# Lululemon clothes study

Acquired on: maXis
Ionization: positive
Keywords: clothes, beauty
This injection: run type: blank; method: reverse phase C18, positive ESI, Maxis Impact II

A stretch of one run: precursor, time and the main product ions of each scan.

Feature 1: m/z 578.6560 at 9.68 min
strong (>30%): 578.6583 236.1681 469.3834 321.2269 298.3472 186.0380 233.0780 267.1580 285.2799 474.1284 249.1465 314.3257 515.2910 576.4277
medium (5-30%): 265.1405 421.0569 521.4437 562.4990 171.0519 354.4044 205.1609 339.1523 547.5423 243.2160 106.9886 362.7838

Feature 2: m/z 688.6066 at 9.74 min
strong (>30%): 688.6047 281.2479 282.2450
medium (5-30%): 267.2326 310.2855 190.8878 686.7902 685.4346 374.2523 96.0881 282.2740 435.3726 521.4527 666.8031 535.8760 451.3102 307.2620 309.2767 345.1936 685.4757 185.1508 511.4060 686.4751 175.1338 246.0973 357.0863 123.1144 239.1429 281.1776 640.9857 669.6190 680.0639 311.2896 282.1837 356.8267 563.3824

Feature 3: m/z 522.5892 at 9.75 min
strong (>30%): 522.5928
medium (5-30%): 190.9002 270.3067 520.4391 298.3377 507.5358 238.1922 517.2864 224.1297 271.3177 439.3166 309.8436 506.5313 519.3403 300.2890 468.2924 300.3477 471.4998 320.2140 499.3498

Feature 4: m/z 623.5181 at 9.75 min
strong (>30%): 623.5191 285.8452
medium (5-30%): 373.9519 298.9653 117.0922 245.1453 173.1602 159.1350 87.0461 297.2839 307.1526 332.2162 453.0210 605.5703 340.3563 533.2974 620.5789 371.2418 533.3297 569.3160 231.1907 240.8520 309.1605 337.1089 575.0180 621.2149 266.9237 233.1847

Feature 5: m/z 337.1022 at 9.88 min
strong (>30%): 337.1038
medium (5-30%): 278.2333 225.1115 209.0700 279.1642 335.1960 190.8987 238.1184

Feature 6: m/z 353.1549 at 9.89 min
strong (>30%): 353.1585
medium (5-30%): 351.2115 284.9065 103.0803 226.9499 229.2417 334.2009 145.0992 178.0554 307.1293 214.2269

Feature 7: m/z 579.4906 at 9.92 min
strong (>30%): 579.4946
medium (5-30%): 577.2501 384.1681 577.5228 309.1428 207.0420 408.8826 570.3236 326.8117 340.9332 398.8494 410.8506 577.0060 451.1535 325.3660 549.3469 277.2144 540.3984 173.1392 455.0789 519.0950 543.3885 463.6923 577.3266 96.9215 451.0985 184.8853 485.2984 495.0157 251.0043 267.2327 295.8536 577.4702 338.1077 344.7570 576.3126

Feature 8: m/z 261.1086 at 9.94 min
strong (>30%): 90.9769 161.0572 189.0867 245.1523 206.1200
medium (5-30%): 194.0702

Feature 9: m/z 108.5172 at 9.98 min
strong (>30%): 87.0041 97.0118 104.0227 99.0129 98.0068 98.9613 101.0744 106.0145

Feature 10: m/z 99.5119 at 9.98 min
strong (>30%): 97.0104 88.0232 88.0026 74.9452 97.0314

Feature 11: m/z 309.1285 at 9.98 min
strong (>30%): 309.1296
medium (5-30%): 268.9108 225.8624 262.8846 267.0573 270.9047 250.8500 244.8899 203.1067 190.8466 205.8719 286.8901 287.9266 307.1540 222.9027 225.9402 286.9205 196.8996 241.8794 272.8782 291.8836 242.8994 250.9037 132.9038 190.8274 237.8698 176.8988 201.8910 226.8661 236.9124 259.8524 263.8871 170.8671 250.9447 291.9203 276.8733

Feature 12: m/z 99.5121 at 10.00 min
strong (>30%): 88.0048 79.0193 84.9433 81.9383 97.0092 87.0040
